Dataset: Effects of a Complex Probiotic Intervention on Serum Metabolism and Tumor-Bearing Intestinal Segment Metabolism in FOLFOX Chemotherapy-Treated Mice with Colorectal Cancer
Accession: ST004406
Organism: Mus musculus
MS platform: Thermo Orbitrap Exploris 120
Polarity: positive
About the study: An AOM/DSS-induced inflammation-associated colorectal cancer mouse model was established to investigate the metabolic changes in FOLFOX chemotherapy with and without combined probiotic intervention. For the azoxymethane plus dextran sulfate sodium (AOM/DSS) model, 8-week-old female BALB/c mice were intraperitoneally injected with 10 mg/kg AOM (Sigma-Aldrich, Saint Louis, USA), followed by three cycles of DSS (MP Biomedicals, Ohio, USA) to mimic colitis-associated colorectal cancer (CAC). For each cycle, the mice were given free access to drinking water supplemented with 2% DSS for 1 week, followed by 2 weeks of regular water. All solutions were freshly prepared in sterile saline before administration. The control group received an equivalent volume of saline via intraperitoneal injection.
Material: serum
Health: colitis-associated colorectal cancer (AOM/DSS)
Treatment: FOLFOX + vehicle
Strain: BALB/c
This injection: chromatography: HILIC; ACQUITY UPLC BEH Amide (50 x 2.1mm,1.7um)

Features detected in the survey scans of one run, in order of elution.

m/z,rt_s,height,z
190.098,189,5.5e4,-
152.022,189,5.2e4,-
182.032,189,4.9e4,-
184.072,189,4.9e4,-
110.060,189,4.6e4,-
149.071,189,4.4e4,-
90.055,190,2.8e6,-
171.017,190,1.2e6,-
155.043,190,8.9e5,-
164.074,190,4.6e5,1
147.048,190,4.5e5,-
375.099,190,3.8e5,1
245.150,190,3.2e5,-
446.136,190,1.7e5,-
402.098,190,1.5e5,-
85.029,190,1.3e5,-
85.027,190,1.2e5,-
72.044,190,1.1e5,-
281.090,190,9.9e4,-
179.118,190,9.7e4,-
570.458,190,9.4e4,1
199.181,190,9.3e4,-
279.094,190,8.6e4,-
203.150,190,8.3e4,-
614.484,190,8.0e4,-
526.432,190,7.6e4,-
304.062,190,7.5e4,-
760.584,190,7.2e4,-
442.194,190,7.0e4,-
540.447,190,7.0e4,-
496.340,190,6.8e4,-
786.601,190,6.4e4,1
202.180,190,6.2e4,-
100.112,190,6.1e4,-
233.915,190,6.0e4,-
584.474,190,5.9e4,-
686.202,190,5.8e4,-
628.500,190,5.8e4,-
685.204,190,5.7e4,-
496.421,190,5.6e4,-
236.103,190,5.6e4,-
658.510,190,5.5e4,-
506.278,190,5.4e4,-
703.575,190,5.1e4,-
391.285,190,5.1e4,-
338.342,190,5.0e4,-
331.061,190,5.0e4,-
524.372,190,4.9e4,-
235.913,190,4.8e4,-
193.134,190,4.7e4,-
672.526,190,4.5e4,-
520.509,190,4.3e4,-
294.038,191,1.0e6,-
76.075,191,6.1e5,-
274.274,191,3.8e5,1
144.066,191,1.3e5,-
758.570,191,1.1e5,1
176.128,191,1.1e5,-
225.207,191,1.1e5,-
140.118,191,1.1e5,-
246.134,191,1.0e5,-
216.134,191,8.3e4,-
99.055,191,8.3e4,-
269.053,191,7.7e4,-
290.269,191,7.1e4,-
136.062,191,6.6e4,-
482.405,191,6.5e4,-
137.107,191,5.5e4,-
283.175,191,4.9e4,-
172.097,191,4.8e4,-
388.254,191,4.6e4,-
318.118,191,4.5e4,-
438.379,191,4.4e4,-
104.071,192,1.7e6,1
204.134,192,1.6e6,1
85.132,192,1.5e6,-
127.050,192,4.5e5,-
175.119,192,3.6e5,-
144.982,192,3.6e5,-
146.980,192,1.7e5,-
213.087,192,1.4e5,-
75.055,192,1.3e5,-
116.082,192,1.3e5,-
153.088,192,1.3e5,-
86.060,192,1.2e5,-
147.113,192,1.1e5,-
200.176,192,1.1e5,-
147.076,192,9.8e4,-
122.081,192,9.1e4,-
171.077,192,8.8e4,-
139.062,192,8.7e4,-
81.045,192,8.3e4,-
228.196,192,7.5e4,-
231.098,192,6.6e4,-
160.097,192,6.4e4,-
102.055,192,6.0e4,-
157.097,192,5.8e4,-
154.061,192,5.1e4,-
217.118,192,4.7e4,-
185.032,192,4.7e4,-
